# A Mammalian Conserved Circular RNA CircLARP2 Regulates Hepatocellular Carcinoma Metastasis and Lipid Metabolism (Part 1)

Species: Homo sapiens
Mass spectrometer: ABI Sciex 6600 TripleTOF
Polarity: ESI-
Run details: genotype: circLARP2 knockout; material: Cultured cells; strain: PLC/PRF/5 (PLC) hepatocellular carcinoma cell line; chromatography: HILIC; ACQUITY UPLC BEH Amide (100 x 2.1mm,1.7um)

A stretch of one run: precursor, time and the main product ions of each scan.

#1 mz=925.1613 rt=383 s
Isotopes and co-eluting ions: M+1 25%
[
925.1516=1.000
451.0858=0.470
688.1221=0.127
214.0469=0.073
452.0801=0.020
]

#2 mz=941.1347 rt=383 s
[
451.0858=1.000
941.1275=0.669
688.1221=0.423
925.1730=0.393
214.0531=0.148
467.0475=0.091
704.0892=0.070
689.1398=0.045
]

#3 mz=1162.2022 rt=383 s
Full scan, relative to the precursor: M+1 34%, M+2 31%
[
1162.1932=1.000
925.1516=0.094
451.0828=0.084
688.1185=0.080
214.0490=0.029
941.1318=0.016
1158.5028=0.012
1158.5507=0.009
467.0506=0.006
825.4693=0.006
922.2434=0.006
941.1663=0.006
]

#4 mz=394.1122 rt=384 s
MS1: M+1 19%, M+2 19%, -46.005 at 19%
[
214.0488=1.000
140.0096=0.265
78.9621=0.105
153.0003=0.099
]

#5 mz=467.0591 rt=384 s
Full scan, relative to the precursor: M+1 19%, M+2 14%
[
214.0488=1.000
140.0129=0.102
]

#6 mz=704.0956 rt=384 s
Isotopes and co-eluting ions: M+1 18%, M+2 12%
[
451.0796=1.000
214.0488=0.621
467.0625=0.065
588.1198=0.052
]

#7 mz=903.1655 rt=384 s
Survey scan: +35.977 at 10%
[
903.1700=1.000
688.1107=0.477
451.0885=0.325
689.1284=0.099
214.0427=0.087
666.1292=0.069
627.0662=0.052
588.1198=0.035
627.0451=0.035
685.9561=0.035
689.0915=0.035
]

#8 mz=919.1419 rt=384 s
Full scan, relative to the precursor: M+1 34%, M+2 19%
[
919.1475=1.000
704.0888=0.111
688.0959=0.097
682.1084=0.077
903.1658=0.077
451.0646=0.058
451.0855=0.058
643.0607=0.039
666.0821=0.039
666.1147=0.039
666.1473=0.039
682.0827=0.039
682.1414=0.039
705.0847=0.039
858.0733=0.039
904.1415=0.039
214.0447=0.019
621.0463=0.019
627.0416=0.019
643.0072=0.019
689.1210=0.019
842.0917=0.019
]

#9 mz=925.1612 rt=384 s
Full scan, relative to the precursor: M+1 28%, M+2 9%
[
925.1511=1.000
451.0855=0.566
688.1218=0.113
214.0468=0.085
]

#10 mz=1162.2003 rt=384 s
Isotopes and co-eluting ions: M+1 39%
[
1162.1925=1.000
925.1597=0.126
451.0826=0.117
688.1254=0.066
214.0468=0.033
452.0948=0.007
926.1814=0.007
]

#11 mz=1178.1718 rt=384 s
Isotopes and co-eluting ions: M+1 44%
[
1178.1554=1.000
925.1597=0.373
1162.1925=0.206
451.0885=0.133
688.1144=0.112
688.1512=0.056
941.1356=0.045
941.1485=0.034
214.0468=0.023
452.0858=0.023
689.1210=0.023
704.0888=0.023
926.1558=0.023
941.1787=0.023
1163.1652=0.023
1174.4205=0.023
]

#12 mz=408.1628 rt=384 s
[
143.0503=1.000
364.1318=0.318
99.0591=0.291
119.0362=0.281
59.0163=0.246
408.1688=0.222
100.0447=0.206
101.0266=0.157
187.0763=0.157
58.0328=0.094
89.0294=0.094
142.0538=0.094
157.0627=0.094
71.0132=0.063
214.0550=0.063
226.0813=0.063
]

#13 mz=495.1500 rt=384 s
[
214.0509=1.000
154.0606=0.205
190.0709=0.205
118.0510=0.164
140.0129=0.082
242.8787=0.082
372.9389=0.082
152.9951=0.041
160.0529=0.041
215.0532=0.041
217.0484=0.041
280.0399=0.041
280.1034=0.041
359.9450=0.041
410.1897=0.041
451.0766=0.041
451.1751=0.041
]

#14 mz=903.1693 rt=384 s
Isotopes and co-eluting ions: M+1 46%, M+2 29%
[
903.1658=1.000
688.1144=0.688
588.1061=0.116
666.1292=0.071
627.0627=0.057
344.0363=0.042
451.0766=0.042
689.1136=0.042
150.0375=0.028
214.0488=0.028
588.0857=0.028
588.1266=0.028
900.2966=0.028
]

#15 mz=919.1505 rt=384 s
[
919.1390=1.000
682.1084=0.192
704.0851=0.139
903.1573=0.121
688.1144=0.099
666.1147=0.079
704.0478=0.059
643.0286=0.040
682.0680=0.040
858.1104=0.040
904.1627=0.040
214.0427=0.020
451.0646=0.020
588.1096=0.020
621.0322=0.020
627.0451=0.020
643.0037=0.020
666.1401=0.020
682.1378=0.020
683.1326=0.020
705.0884=0.020
765.0588=0.020
]

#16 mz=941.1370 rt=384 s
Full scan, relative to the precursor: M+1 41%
[
941.1356=1.000
451.0885=0.815
688.1218=0.588
214.0468=0.199
467.0594=0.181
704.0925=0.069
919.1262=0.062
919.1049=0.050
689.1173=0.037
704.0701=0.037
]

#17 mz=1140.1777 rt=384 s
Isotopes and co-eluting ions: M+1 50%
[
451.0796=1.000
688.1107=0.676
941.1183=0.577
925.1426=0.520
688.1328=0.517
214.0468=0.416
903.1489=0.416
688.0959=0.312
688.1476=0.312
467.0625=0.208
903.1700=0.208
919.1134=0.208
704.0925=0.104
704.1111=0.104
864.1139=0.104
903.1025=0.104
919.1517=0.104
942.1014=0.104
1078.9192=0.104
1079.9025=0.104
]

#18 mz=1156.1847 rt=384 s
[
1156.1694=1.000
941.1140=0.143
451.0766=0.086
919.1475=0.086
688.1144=0.057
919.1006=0.057
1140.2239=0.057
451.0527=0.029
451.0915=0.029
467.0564=0.029
523.0658=0.029
688.1512=0.029
757.9783=0.029
903.1447=0.029
1035.8525=0.029
1035.9838=0.029
1140.1100=0.029
]

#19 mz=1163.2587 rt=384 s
[
926.1857=1.000
689.1357=0.829
688.1292=0.405
451.0736=0.368
688.1512=0.280
214.0447=0.168
925.1340=0.168
927.1823=0.168
1156.1647=0.168
925.1981=0.112
927.1353=0.112
941.1097=0.112
1102.1199=0.112
1103.1044=0.112
1156.2172=0.112
1159.5785=0.112
]

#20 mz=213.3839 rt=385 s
[
78.9595=1.000
140.0112=0.157
152.9968=0.070
]

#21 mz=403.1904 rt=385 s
[
140.0112=1.000
183.0715=1.000
329.1572=1.000
61.9878=0.667
140.0229=0.667
173.1024=0.667
214.0446=0.667
287.1432=0.667
329.1674=0.667
341.1545=0.667
78.9558=0.333
111.0186=0.333
131.0771=0.333
154.0658=0.333
179.0744=0.333
243.1459=0.333
272.9603=0.333
324.0985=0.333
]

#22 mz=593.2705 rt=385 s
[
327.1666=1.000
130.0864=0.315
214.0467=0.267
113.0352=0.107
227.1050=0.107
462.1890=0.107
163.0658=0.080
196.0745=0.080
328.1713=0.080
357.1857=0.080
575.2385=0.080
244.1307=0.054
338.1557=0.054
348.1245=0.054
356.1640=0.054
]

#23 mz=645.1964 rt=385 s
[
408.1573=1.000
364.1344=0.063
214.0508=0.052
409.1657=0.051
]

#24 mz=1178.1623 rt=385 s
[
1178.1598=1.000
925.1550=0.336
941.1353=0.085
408.1601=0.083
451.0824=0.046
688.1105=0.046
941.1094=0.028
214.0488=0.018
704.0960=0.018
]

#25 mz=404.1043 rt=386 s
[
61.9900=1.000
183.0772=0.112
214.0467=0.112
330.1573=0.112
101.0252=0.090
288.1417=0.090
100.0432=0.067
128.0399=0.067
59.0131=0.045
89.0228=0.045
330.1368=0.045
360.1715=0.045
]

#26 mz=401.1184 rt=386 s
[
78.9583=1.000
140.0095=0.340
153.0002=0.071
]

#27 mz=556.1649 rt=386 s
[
214.0486=1.000
]

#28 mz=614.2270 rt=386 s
[
214.0445=1.000
]

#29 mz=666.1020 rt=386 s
[
408.1655=1.000
214.0486=0.494
337.0376=0.494
399.0112=0.494
451.0851=0.494
210.9944=0.329
328.0591=0.329
346.0483=0.329
398.9943=0.329
572.0948=0.329
78.9645=0.165
111.0259=0.165
134.0424=0.165
187.0684=0.165
287.0121=0.165
392.0056=0.165
409.1427=0.165
413.0658=0.165
429.0704=0.165
451.1090=0.165
531.0266=0.165
554.1098=0.165
]

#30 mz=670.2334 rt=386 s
[
433.1900=1.000
666.0995=0.397
415.1760=0.298
434.1937=0.298
666.0706=0.298
415.1875=0.199
670.2366=0.199
195.0467=0.099
214.0445=0.099
295.1363=0.099
337.0376=0.099
408.1627=0.099
415.1588=0.099
451.0552=0.099
666.0379=0.099
]

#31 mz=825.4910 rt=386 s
[
781.4687=1.000
433.1959=0.258
666.0814=0.258
214.0507=0.129
415.1617=0.129
588.0953=0.129
588.1498=0.129
670.1965=0.129
782.4117=0.129
782.4392=0.129
]

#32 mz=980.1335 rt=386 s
[
980.1282=1.000
805.9922=0.413
825.4600=0.287
825.4963=0.229
506.0674=0.172
743.0956=0.172
781.4608=0.172
433.1900=0.115
214.0548=0.057
781.4255=0.057
797.9026=0.057
798.0336=0.057
806.0162=0.057
806.9778=0.057
826.4857=0.057
858.9371=0.057
860.0287=0.057
882.1283=0.057
919.8922=0.057
919.9348=0.057
920.8471=0.057
964.9927=0.057
]

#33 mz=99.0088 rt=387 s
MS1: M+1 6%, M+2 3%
[
59.0163=1.000
]

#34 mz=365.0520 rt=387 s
[
163.9821=1.000
154.0605=0.750
165.9927=0.750
211.9916=0.750
214.0527=0.750
117.0150=0.500
140.0061=0.500
271.0251=0.500
319.0362=0.500
85.0328=0.250
163.9893=0.250
168.0028=0.250
176.9801=0.250
191.9740=0.250
209.9792=0.250
214.0322=0.250
232.9868=0.250
247.0548=0.250
256.0064=0.250
273.0298=0.250
273.0437=0.250
275.0581=0.250
]

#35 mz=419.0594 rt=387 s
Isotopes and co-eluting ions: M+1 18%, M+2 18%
[
214.0527=1.000
182.0234=0.449
140.0095=0.269
152.9967=0.269
158.0697=0.269
78.9620=0.179
157.0643=0.179
89.0227=0.090
96.9626=0.090
100.0403=0.090
148.0286=0.090
154.0657=0.090
157.0502=0.090
187.0742=0.090
188.0730=0.090
272.0903=0.090
280.9362=0.090
408.1485=0.090
409.1057=0.090
409.1626=0.090
]

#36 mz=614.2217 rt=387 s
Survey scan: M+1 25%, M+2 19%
[
614.2221=1.000
214.0466=0.124
214.0630=0.083
409.1086=0.083
529.1503=0.083
119.0331=0.041
182.0121=0.041
182.0253=0.041
215.0509=0.041
349.1632=0.041
349.2315=0.041
452.1571=0.041
472.9229=0.041
]

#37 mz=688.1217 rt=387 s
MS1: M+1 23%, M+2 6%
[
214.0507=1.000
451.0851=1.000
688.1248=0.192
634.0696=0.123
111.0200=0.061
328.0413=0.061
452.0794=0.061
473.2683=0.061
134.0457=0.041
337.0376=0.041
346.0509=0.041
452.0944=0.041
634.1014=0.041
]

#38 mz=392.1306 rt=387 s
[
214.0443=1.000
154.0620=0.888
140.0160=0.359
215.0527=0.338
155.0647=0.243
78.9582=0.131
152.9948=0.131
109.0389=0.052
137.0391=0.052
153.9992=0.052
]

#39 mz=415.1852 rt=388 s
[
72.9934=1.000
214.0545=1.000
154.0638=0.667
187.0740=0.667
212.1060=0.667
59.0140=0.333
96.0101=0.333
119.0329=0.333
154.0533=0.333
157.0606=0.333
179.0497=0.333
300.1637=0.333
386.2260=0.333
408.1650=0.333
]

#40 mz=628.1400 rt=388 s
[
391.0987=1.000
214.0443=0.804
154.0585=0.402
376.0380=0.201
451.0786=0.201
584.2810=0.201
]

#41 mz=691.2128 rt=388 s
[
179.0609=1.000
337.0449=1.000
349.0919=1.000
631.1602=0.500
631.1920=0.500
632.0819=0.500
666.0552=0.500
666.0770=0.500
]

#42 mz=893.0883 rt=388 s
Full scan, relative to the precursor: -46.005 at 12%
[
893.0953=1.000
656.0480=0.350
666.1097=0.083
691.1867=0.083
691.2274=0.083
832.9242=0.042
]

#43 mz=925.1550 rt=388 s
[
451.0756=1.000
688.0871=1.000
656.0516=0.666
688.1313=0.666
893.0953=0.666
214.0443=0.333
671.9867=0.333
672.0267=0.333
864.9260=0.333
865.0168=0.333
865.0417=0.333
893.0659=0.333
]

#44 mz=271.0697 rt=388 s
[
78.9632=1.000
171.0046=0.339
78.9694=0.169
188.9389=0.169
]

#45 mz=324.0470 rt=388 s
[
140.0093=1.000
154.0568=0.500
171.0027=0.500
214.0401=0.500
]

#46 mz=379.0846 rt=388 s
[
154.0655=1.000
202.0831=1.000
59.0076=0.500
89.0226=0.500
159.0267=0.500
179.0515=0.500
187.0451=0.500
214.0484=0.500
221.0595=0.500
]

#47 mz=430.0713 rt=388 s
[
113.0261=1.000
193.0382=1.000
85.0301=0.667
131.0367=0.667
214.0463=0.667
59.0119=0.333
72.9910=0.333
89.0199=0.333
103.0077=0.333
145.0992=0.333
175.0300=0.333
177.0341=0.333
187.0643=0.333
]

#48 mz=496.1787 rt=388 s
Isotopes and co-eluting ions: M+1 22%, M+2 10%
[
154.0620=1.000
]

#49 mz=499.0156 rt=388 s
[
154.0620=1.000
]

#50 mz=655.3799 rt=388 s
[
611.3622=1.000
134.0455=0.555
305.0131=0.555
111.0228=0.416
328.0333=0.416
328.0486=0.416
462.0462=0.416
214.0484=0.277
326.9882=0.277
462.0643=0.277
522.0208=0.277
544.0275=0.277
613.0623=0.277
655.3860=0.277
78.9594=0.139
154.0585=0.139
210.9983=0.139
221.0637=0.139
287.0022=0.139
294.9332=0.139
346.0453=0.139
462.0190=0.139
]

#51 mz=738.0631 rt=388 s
[
656.0336=1.000
678.0285=0.264
328.0358=0.159
305.0155=0.106
520.9811=0.106
611.3379=0.106
657.0706=0.106
679.0278=0.106
111.0184=0.053
406.9566=0.053
542.9661=0.053
542.9858=0.053
611.3101=0.053
611.3691=0.053
634.9749=0.053
655.3500=0.053
656.1668=0.053
657.0273=0.053
677.9846=0.053
738.0587=0.053
]

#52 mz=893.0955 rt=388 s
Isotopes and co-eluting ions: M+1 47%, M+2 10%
[
893.0911=1.000
656.0480=0.365
657.0453=0.031
678.0139=0.031
773.9363=0.031
832.9891=0.031
833.0215=0.031
]

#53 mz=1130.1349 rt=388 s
[
656.0336=1.000
893.0407=0.667
893.0785=0.667
894.0740=0.667
1069.9769=0.667
1070.0321=0.667
1070.0780=0.667
1070.1147=0.667
1070.2665=0.667
154.0533=0.333
295.0901=0.333
328.0511=0.333
893.4691=0.333
975.0264=0.333
1010.0187=0.333
1069.9493=0.333
1070.9929=0.333
1071.0573=0.333
]

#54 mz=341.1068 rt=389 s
[
154.0623=1.000
71.0131=0.094
137.0377=0.094
89.0254=0.071
101.0224=0.071
93.0472=0.047
96.9668=0.047
110.0760=0.047
113.0262=0.047
131.0352=0.047
136.0493=0.047
153.0141=0.047
214.0487=0.047
]

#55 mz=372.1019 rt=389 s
[
195.0507=1.000
75.0121=0.322
99.0087=0.322
129.0228=0.322
59.0141=0.215
78.9608=0.215
87.0137=0.215
113.0233=0.215
135.0301=0.215
71.0120=0.107
113.0337=0.107
117.0181=0.107
154.0605=0.107
155.0650=0.107
168.0812=0.107
195.0075=0.107
214.0467=0.107
]

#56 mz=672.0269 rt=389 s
[
672.0278=1.000
656.0527=0.706
111.0215=0.186
134.0473=0.186
305.0209=0.186
328.0542=0.186
522.0377=0.139
326.9988=0.093
422.9252=0.093
522.0601=0.093
657.0284=0.093
154.0588=0.046
310.9094=0.046
406.9714=0.046
462.0379=0.046
536.9592=0.046
536.9885=0.046
559.9733=0.046
612.3468=0.046
656.3478=0.046
669.8877=0.046
669.9095=0.046
]

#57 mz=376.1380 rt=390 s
[
179.0443=1.000
155.0527=0.800
96.0075=0.400
59.0152=0.200
92.9252=0.200
101.0266=0.200
111.0600=0.200
154.0605=0.200
179.0594=0.200
256.0897=0.200
]

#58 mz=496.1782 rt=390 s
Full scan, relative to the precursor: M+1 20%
[
154.0605=1.000
]

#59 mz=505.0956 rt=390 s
[
154.0623=1.000
134.0490=0.209
328.0414=0.078
137.0344=0.052
155.0423=0.052
]

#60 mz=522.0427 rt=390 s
[
134.0457=1.000
328.0389=0.800
346.0485=0.800
78.9608=0.600
211.0007=0.600
407.9982=0.600
522.0377=0.600
154.0658=0.400
174.9820=0.400
272.9510=0.400
426.0286=0.400
442.0762=0.400
96.9668=0.200
155.0510=0.200
158.9277=0.200
180.0328=0.200
192.9897=0.200
214.0055=0.200
346.0694=0.200
402.1837=0.200
408.0124=0.200
424.0558=0.200
]

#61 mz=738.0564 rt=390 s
[
656.0455=1.000
678.0479=0.395
305.0136=0.100
542.9768=0.100
657.0320=0.100
657.0464=0.100
111.0141=0.050
279.3371=0.050
328.0313=0.050
328.0465=0.050
428.9280=0.050
462.0349=0.050
520.9724=0.050
520.9948=0.050
543.9694=0.050
635.0043=0.050
653.9561=0.050
653.9885=0.050
656.3478=0.050
675.9019=0.050
677.9857=0.050
738.0637=0.050
]

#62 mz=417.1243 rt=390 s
[
243.1524=1.000
144.1177=0.667
272.0974=0.667
100.0362=0.333
129.0627=0.333
131.0803=0.333
145.0994=0.333
154.0605=0.333
154.0710=0.333
169.1011=0.333
171.0104=0.333
173.0986=0.333
188.1020=0.333
197.0871=0.333
201.1278=0.333
214.0487=0.333
226.1256=0.333
243.1393=0.333
268.1368=0.333
294.8903=0.333
297.0756=0.333
]

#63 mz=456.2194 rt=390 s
[
456.2240=1.000
145.0639=0.667
101.0167=0.333
114.0249=0.333
115.0490=0.333
118.0464=0.333
154.0571=0.333
176.0431=0.333
214.0487=0.333
269.1179=0.333
280.0962=0.333
289.0918=0.333
297.0781=0.333
317.9781=0.333
375.0720=0.333
382.2027=0.333
426.2143=0.333
]
